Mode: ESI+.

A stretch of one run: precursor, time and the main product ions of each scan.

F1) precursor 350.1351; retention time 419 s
106.066:100 192.048:43 174.056:35 160.045:35 164.053:12 114.037:12 211.072:11 114.001:10 118.065:10 107.068:9 121.011:8 146.061:7 91.056:6 161.045:5 305.098:5 193.049:5 193.063:4 215.050:4 147.028:4 175.057:4 333.088:4 162.038:4 333.098:4 79.054:3 86.004:3 165.068:3 218.023:2 117.057:2 236.041:2 87.029:2 212.075:2 259.090:2 119.068:2

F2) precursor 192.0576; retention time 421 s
135.045:100 107.047:46 105.070:39 133.062:33 95.058:24 106.069:20 133.073:13 122.018:11 86.961:11 93.059:11 151.013:11 190.103:10 152.014:10 79.058:9 107.068:9 132.051:9 123.025:8 165.097:8 105.083:8 165.017:7 105.015:7 136.047:7 173.033:6 137.015:4 138.069:4 122.897:3 108.936:3 119.002:3

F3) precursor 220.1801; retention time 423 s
161.095:100 148.993:58 118.943:56 163.037:54 143.084:39 161.109:36 153.957:34 132.992:28 162.973:26 106.063:24 165.060:23 91.053:21 77.039:20 163.060:20 86.950:19 102.949:19 115.055:19 132.971:19 135.948:19 150.992:18 177.004:18 198.092:18 118.042:17 138.966:17 89.962:16 136.956:16 163.078:16 91.044:15 109.978:15 176.986:15 162.952:14 164.989:14 197.012:14 151.008:13 195.999:13 213.846:12

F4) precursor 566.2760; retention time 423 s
266.114:100 267.123:20 267.114:20 267.102:17 265.064:13 249.086:12 533.043:12 564.227:10 264.098:10 137.090:9 327.095:9 349.050:9 310.058:9 85.029:8 265.112:8 156.080:8 225.994:8 239.089:8 359.970:8 424.880:8 520.818:8 557.116:8 445.851:8 489.044:8 528.483:8 203.094:8 247.062:8 353.143:8 433.006:8 506.886:8 527.944:8 98.057:7 120.044:7 188.070:7 201.065:7 214.148:7

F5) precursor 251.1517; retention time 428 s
105.072:100 122.096:56 193.084:51 91.051:44 84.045:41 234.114:38 224.230:24 158.097:24 191.072:22 109.084:18 225.086:17 172.952:17 178.052:17 184.988:17 191.039:16 105.081:16 155.070:16 223.122:16 234.067:16 110.058:15 177.067:15 194.075:15 121.098:15 215.083:15 226.967:15 245.036:15 166.049:14 173.999:14 99.057:14 119.087:14 149.943:14 175.099:14 203.109:14 205.139:14 242.059:13 83.009:13

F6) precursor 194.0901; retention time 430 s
135.045:100 108.044:43 166.087:24 136.078:18 107.050:17 118.065:16 87.046:15 133.065:14 103.050:11 109.052:11 137.081:10 148.078:9 149.082:8 139.066:7 111.055:7 140.087:7 164.086:6 110.075:6 145.101:6 165.032:6 107.065:6 153.966:6 120.078:5 131.984:5 136.048:5 135.987:5 105.070:5 89.038:5 129.093:5 135.967:5 87.033:4 92.049:4 134.069:4 133.084:4 88.046:4 192.141:4

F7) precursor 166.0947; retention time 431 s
136.074:100 130.067:58 118.067:55 120.080:52 149.078:48 136.089:47 87.046:45 108.081:45 148.074:44 107.052:39 137.083:39 139.015:39 155.902:35 147.912:15

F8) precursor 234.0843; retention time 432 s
193.027:100 173.098:39 125.000:35 176.985:34 174.098:32 194.994:30 188.961:23 197.786:23 153.055:22 173.115:22 200.012:22 112.986:20 175.018:20 177.055:20 185.073:20 129.072:19 228.075:19 80.048:18 130.079:18 161.109:18 188.070:18 109.102:17 106.069:17 152.989:16 174.126:16 116.981:16 159.054:16 186.118:16 232.071:16 115.056:15 137.968:14 187.124:14 209.131:14 118.945:14 164.983:12 218.195:11

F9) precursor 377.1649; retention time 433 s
243.088:100 172.086:39 216.076:25 359.140:16 244.092:16 198.065:13 172.100:11 145.075:10 170.072:9 198.080:7 200.078:6 157.077:6 197.083:5 243.122:4 173.089:4 197.098:4 245.087:4 195.085:4 348.065:3 217.079:3 172.120:3 235.119:3 99.044:3 146.085:3 311.876:2 157.063:2 341.126:2 360.130:2 341.113:2 360.149:2 226.089:2 236.120:2 244.071:2 245.103:2

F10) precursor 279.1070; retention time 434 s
149.022:100 219.059:70 176.985:60 194.995:33 202.998:30 153.956:25 136.956:25 121.028:20 201.046:18 183.038:18 197.013:17 135.945:17 149.050:16 154.080:16 150.028:15 173.053:13 175.078:13 136.968:13 91.062:12 148.994:12 191.000:11 178.990:11 236.033:11 131.969:11 133.075:10 178.981:10 177.989:10 99.041:9 171.040:9 205.011:9 118.938:8 126.007:8 95.011:8 165.111:8 179.008:8 119.062:8

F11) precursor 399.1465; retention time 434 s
167.071:100 177.112:91 170.101:81 396.230:69 236.996:67 231.917:64 254.102:64 385.207:62 191.084:60 236.073:59 109.087:57 277.134:57 321.068:57 84.055:55 194.049:55 291.252:55 322.903:55 329.945:55 330.874:55 149.086:52 165.034:52 168.951:52 188.095:52 119.050:50 238.994:50 294.091:50 333.961:50 256.075:48 259.985:48 279.172:48 327.924:48 353.094:48 121.076:47 236.116:47 274.838:47 133.089:45

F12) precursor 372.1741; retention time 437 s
180.080:100 208.076:88 243.115:65 180.100:43 228.108:35 130.049:30 225.112:28 225.099:26 181.083:21 186.088:21 226.087:17 133.105:14 194.965:14 339.791:13 168.077:13 311.200:13 227.121:13 353.690:13 186.127:12 305.191:12 275.087:12 364.171:12 120.105:11 370.152:11 156.066:11 178.067:11 205.108:11 214.948:11 271.965:11 169.087:11 323.137:11 138.094:10 202.070:10 212.119:10 143.076:10 196.102:10

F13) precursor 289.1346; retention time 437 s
216.102:100 170.098:81 180.082:44 168.081:39 198.089:33 272.086:31 129.068:24 156.074:19 170.123:19 183.093:19 188.069:17 146.063:17 167.073:17 217.099:16 155.075:15 168.105:15 217.111:15 180.099:14 226.090:14 245.089:13 191.181:13 242.070:12 261.126:12 142.095:11 174.133:11 255.120:11 254.107:10 122.104:10 155.087:10 169.005:10 185.105:10 197.106:10 228.097:10 169.983:9 182.093:9 206.914:9

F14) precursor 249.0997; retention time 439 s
203.086:100 184.097:94 202.094:55 166.090:51 159.094:44 182.080:41 116.029:41 202.104:41 204.092:36 98.024:36 244.157:27 203.061:25 192.003:24 205.090:24 166.080:23 232.073:23 247.060:23 86.101:22 134.039:22 162.992:22 116.049:21 134.050:21 202.133:21 111.044:21 111.105:21 170.099:21 117.081:20 167.090:20 178.046:20 188.988:20 191.113:20 221.892:20 105.048:19 165.032:19 190.999:19 203.102:19

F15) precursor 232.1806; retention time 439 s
173.098:100 174.097:30 129.070:13 131.085:11 145.104:10 157.066:9 115.054:8 156.978:8 145.116:8 167.952:8 214.993:8 120.962:7 134.991:7 91.051:7 95.083:7 158.025:7 189.972:7 117.072:6 201.935:6 128.065:6 130.078:6 173.137:6 116.054:6 125.004:6 188.986:6 146.106:6 170.937:5 128.156:5 207.015:5 181.119:5 214.955:4 172.916:3 175.910:3 192.791:3 173.043:3 174.031:3

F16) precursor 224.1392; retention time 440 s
165.056:100 91.054:41 93.071:29 121.068:18 163.077:14 107.044:12 122.035:9 164.074:8 107.060:7 153.101:7 196.085:7 118.078:6 163.064:6 155.976:6 77.038:6 119.950:6 168.935:6 120.056:5 148.054:5 160.085:5 166.086:5 79.057:5 126.007:5 161.059:5 208.063:5 146.097:5 185.955:5 205.075:5 84.085:5 122.065:5 169.098:5 103.061:5 148.990:5 149.026:5 163.046:5 103.051:4

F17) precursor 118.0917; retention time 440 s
118.089:100 113.959:19 92.052:11 90.945:9 94.942:7

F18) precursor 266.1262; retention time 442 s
137.072:100 92.049:79 246.088:53 135.052:50 135.058:49 84.041:33 103.054:30 264.154:23 108.047:22 187.099:21 84.048:20 178.101:19 136.065:19 149.980:19 175.077:18 186.100:18 221.092:18 110.083:17 204.066:17 236.876:17 120.054:16 158.969:16 165.160:16 104.047:16 123.026:16 155.060:16 175.087:16 195.093:16 202.965:16 203.078:16 255.057:16 145.068:15 173.064:15 196.993:15 264.170:15 78.045:15

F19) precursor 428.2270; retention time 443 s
184.072:100 136.063:56 426.188:28 415.262:21 354.903:21 411.849:21 299.166:19 296.126:19 273.160:18 273.929:18 86.118:18 132.098:18 208.087:18 238.068:18 245.137:18 208.160:17 366.435:17 389.087:17 408.064:17 241.916:17 119.052:16 197.898:16 365.932:16 411.140:16 156.062:15 173.015:15 182.029:15 234.941:15 235.122:15 247.103:15 386.010:15 426.159:15 182.107:15 185.103:15 197.986:15 214.121:15

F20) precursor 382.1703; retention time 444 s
238.091:100 193.077:28 165.084:27 239.093:23 120.081:20 210.103:19 84.046:17 181.065:17 182.090:17 382.175:16 166.072:14 209.085:14 316.071:14 165.074:13 174.041:12 239.126:12 245.108:12 303.807:12 208.103:12 212.947:11 238.164:11 147.079:11 164.064:11 298.944:11 159.097:11 176.030:11 197.119:10 235.037:10 336.231:10 120.959:10 152.067:10 225.084:10 238.136:10 330.062:10 209.097:10 214.877:10

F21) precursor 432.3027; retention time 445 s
415.254:100 133.086:56 177.113:50 221.141:23 89.060:21 371.223:19 415.295:13 416.240:10 416.265:10 222.144:9 195.124:6 222.140:6 327.924:6 417.259:6 178.117:6 356.664:5 367.145:5 212.922:5 105.069:5 195.924:5 410.195:5 354.176:4 134.108:4 224.946:4 265.162:4 295.142:4 302.892:4 335.258:4 136.060:4 398.146:4 131.071:4 213.973:4 226.983:4 318.135:4 347.847:4 382.772:4

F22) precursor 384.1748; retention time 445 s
238.090:100 239.091:87 210.089:73 165.067:72 210.102:49 209.084:43 130.052:37 250.120:27 211.097:22 291.950:19 147.076:19 196.083:18 250.116:18 103.036:18 343.929:18 196.010:17 361.220:17 125.132:17 223.088:17 175.127:16 255.111:16 283.926:16 222.063:16 279.105:16 354.202:16 193.063:15 208.050:15 93.059:15 144.039:15 154.088:15 159.114:15 299.018:15 341.195:15 381.153:15 158.087:14 244.981:14

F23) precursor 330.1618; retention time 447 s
330.162:100 149.073:96 226.101:88 214.088:35 135.054:34 244.113:32 121.038:31 313.030:30 108.044:29 136.076:25 154.085:22 110.024:20 214.097:20 126.059:19 122.062:19 120.043:17 96.044:17 123.057:16 212.121:15 226.129:15 245.115:14 171.043:14 94.063:13 186.097:13 198.077:13 105.113:12 179.051:12 208.129:12 193.006:12 212.929:12 312.216:12 145.081:12 164.916:12 216.135:12 304.961:11 180.066:11

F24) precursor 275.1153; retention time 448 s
176.986:100 194.998:88 202.087:75 203.002:74 156.082:67 258.084:50 158.975:49 154.065:41 118.067:38 184.074:37 153.054:35 138.074:32 189.060:32 136.060:31 203.059:30 128.984:28 236.031:28 140.053:27 151.098:27 188.072:27 142.071:26 128.069:25 228.112:25 135.949:24 214.088:24 89.042:23 107.955:23 115.057:23 183.067:23 187.089:23 181.076:22 204.050:22 132.997:22 134.959:22 146.983:22 172.108:22

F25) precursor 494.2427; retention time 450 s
365.181:100 348.148:81 162.030:67 116.017:62 162.019:58 109.102:57 169.129:48 419.192:37 366.182:36 245.126:33 201.927:30 151.108:28 348.215:23 432.153:22 217.158:20 246.135:20 430.242:20 223.104:20 361.116:20 134.103:19 170.127:19 181.064:19 145.061:19 176.012:19 300.064:19 99.026:18 170.027:18 254.004:18 345.003:18 381.027:18 410.151:18 442.093:18 255.006:17 341.074:17 380.962:17 133.101:17

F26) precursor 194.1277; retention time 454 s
135.045:100 107.050:37 133.066:36 105.070:34 136.047:30 168.953:17 79.054:16 140.006:16 148.039:16 107.957:15 134.068:14 139.031:14 153.067:13 90.050:13 116.971:13 134.083:13 107.062:12 133.098:12 135.147:12 192.158:12 106.072:11 89.042:11 165.036:10 133.077:10 152.995:10 164.053:9 108.052:8 151.105:8 132.990:7 106.998:6 143.012:6 125.883:3

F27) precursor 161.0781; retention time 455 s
96.078:100 131.022:86 115.010:81 120.044:81 131.998:81 79.054:78 150.972:75 126.892:72 152.972:72 133.986:67 148.988:67 112.038:58 113.960:58 146.985:56 136.953:53 131.974:47 107.089:42 114.061:22

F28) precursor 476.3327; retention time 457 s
459.282:100 177.111:95 133.087:57 460.285:44 89.063:36 221.138:33 283.175:23 459.334:15 415.259:14 459.258:11 171.061:9 364.790:9 123.084:8 252.025:8 85.032:8 276.096:8 468.211:8 147.079:8 162.057:8 218.928:8 404.125:7 456.382:7 150.059:7 210.157:7 369.843:7 371.225:7 196.014:7 227.130:7 273.953:7 330.986:7 342.036:7 129.104:7 219.127:7 357.104:7 400.245:7 402.057:7

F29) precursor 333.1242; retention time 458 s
260.090:100 168.082:71 196.077:40 217.098:40 216.103:29 215.087:28 261.104:23 214.089:20 242.084:19 316.083:19 260.106:18 242.096:17 200.090:15 180.081:14 214.093:14 169.087:13 128.062:13 333.120:13 200.077:12 170.059:12 224.088:12 214.085:11 197.077:11 155.079:10 287.180:10 210.092:9 208.075:9 166.074:8 141.069:8 259.136:8 170.096:8 215.102:8 276.900:8 152.063:8 216.162:8 223.933:8

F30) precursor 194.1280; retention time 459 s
135.044:100 107.052:52 136.046:48 89.060:37 135.073:19 140.037:17 110.031:17 135.108:17 135.009:16 107.065:15 132.060:15 143.977:15 89.038:14 117.937:14 105.075:13 152.946:13 161.963:13 107.957:13 141.089:13 175.024:13 152.086:12 125.000:11 138.894:8 133.059:8 118.922:7 71.900:6

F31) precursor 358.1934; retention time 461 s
340.164:100 212.108:69 91.055:52 341.168:32 211.122:25 182.096:23 213.115:21 121.076:21 104.052:20 322.157:20 165.072:14 212.122:13 180.080:11 138.078:10 233.105:10 234.120:9 339.188:9 137.071:8 122.084:8 183.107:7 193.097:7 340.201:7 162.110:6 121.086:5 289.919:5 151.021:5 286.006:5 325.691:5 344.111:5 129.090:5 184.113:5 293.705:5 84.046:5 147.113:5 212.138:5 229.996:5

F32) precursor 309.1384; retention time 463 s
132.047:100 166.946:92 263.118:58 219.139:44 103.051:43 105.078:41 204.941:41 146.064:40 201.094:40 283.037:40 167.088:37 251.245:37 190.061:35 240.953:35 98.066:34 117.066:34 134.969:34 158.060:34 170.991:34 221.880:34 254.825:34 100.953:33 116.068:33 175.089:33 245.969:33 250.986:33 251.168:33 119.075:31 139.071:31 160.081:31 181.066:31 203.039:31 287.069:31 161.100:30 164.074:30 181.082:30

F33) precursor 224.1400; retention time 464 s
165.057:100 93.071:56 121.064:48 91.056:38 119.048:19 166.058:12 92.059:9 79.053:8 85.951:7 161.131:6 163.074:6 121.028:6 137.057:6 163.037:5 177.131:5 207.004:5 158.910:5 198.994:5 81.053:5 149.015:5 181.132:5 107.049:5 122.069:5 77.041:4 180.938:4 109.078:4 168.951:4 115.052:4 194.991:4 166.090:4 121.157:3 155.975:3 103.053:3 198.946:3 202.996:3 105.042:3

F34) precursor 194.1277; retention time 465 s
107.049:100 135.042:99 105.072:20 108.052:19 160.046:14 104.072:13 92.060:12 140.060:12 96.078:12 121.076:11 138.071:11 81.035:11 133.057:10 118.042:10 154.165:10 165.038:9 89.038:9 133.066:9 110.075:9 105.047:7 180.039:7 77.038:6 91.056:6 135.823:4 140.169:3

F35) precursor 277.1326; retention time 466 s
176.981:100 149.025:93 166.087:70 120.081:60 219.057:35 231.113:27 148.990:22 194.994:19 85.050:17 171.037:16 204.011:15 84.042:15 148.074:15 177.020:15 167.034:15 153.954:14 170.031:14 201.049:14 203.008:12 103.055:12 132.995:11 130.887:10 203.220:10 120.095:10 189.001:10 154.074:10 181.027:10 166.104:9 121.028:9 136.958:9 172.011:9 203.921:9 238.053:9 86.060:8 149.982:8 191.137:8

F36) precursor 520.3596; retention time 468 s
503.314:100 177.114:30 504.307:22 415.257:15 89.065:14 419.045:8 81.035:7 353.215:7 374.995:7 271.029:7 369.866:7 452.196:7 500.982:7 223.104:6 377.917:6 476.977:6 188.078:6 313.193:6 459.281:6 518.254:6 237.027:6 239.153:6 252.964:6 265.169:6 276.116:6 216.020:6 246.940:6 345.257:6 128.015:6 212.971:6 262.908:6 299.908:6 342.937:6 387.124:6 143.082:5 183.074:5

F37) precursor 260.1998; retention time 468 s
176.985:100 136.953:60 153.957:50 118.943:47 162.012:37 196.008:37 85.027:35 194.998:32 159.969:31 84.962:31 108.957:27 212.114:25 136.964:25 238.949:23 151.006:22 162.986:22 154.965:21 162.970:21 172.050:21 181.043:21 177.000:21 182.980:21 205.986:21 173.003:20 182.097:20 190.997:20 225.144:20 135.946:19 178.981:19 180.975:19 116.967:19 169.065:19 128.966:18 179.075:18 180.009:18 187.965:18

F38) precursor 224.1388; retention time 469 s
165.055:100 93.070:53 121.065:32 91.054:24 107.050:8 103.057:7 166.059:7 119.051:7 163.070:6 95.050:5 122.067:5 176.142:4 77.037:4 92.058:4 118.938:4 135.082:4 79.054:4 163.037:4 89.037:4 158.100:3 185.032:3 195.006:3 169.958:3 109.064:3 130.132:3 136.951:3 165.141:3 77.045:3 164.895:2 165.206:2 221.188:2 197.137:2

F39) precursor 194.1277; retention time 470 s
135.044:100 107.049:57 133.065:40 105.074:29 136.050:28 120.080:25 130.068:22 89.035:22 138.066:17 104.061:13 81.090:13 120.091:12 151.100:12 105.091:11 74.016:10 102.045:10 194.130:10 108.055:10 122.101:10 119.954:9 125.007:9 134.929:8 192.137:8 92.062:8 93.034:8 90.045:7 134.068:7 136.178:7 149.104:7 107.114:7 188.919:5 191.798:4 131.951:4 148.018:3 137.067:3 115.097:2

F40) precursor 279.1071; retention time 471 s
149.024:100 219.058:47 120.079:26 201.047:25 153.959:25 201.051:22 279.109:22 219.071:21 220.062:16 150.028:15 179.000:15 148.981:15 195.997:14 203.005:12 205.016:12 163.974:11 200.072:11 103.054:11 148.989:11 173.051:11 176.979:10 176.989:9 197.015:9 197.128:9 153.111:7 274.937:7 137.956:6 149.065:6 204.002:6 204.963:6 221.122:6 162.088:6 178.001:6 234.109:6 257.014:6 91.057:6
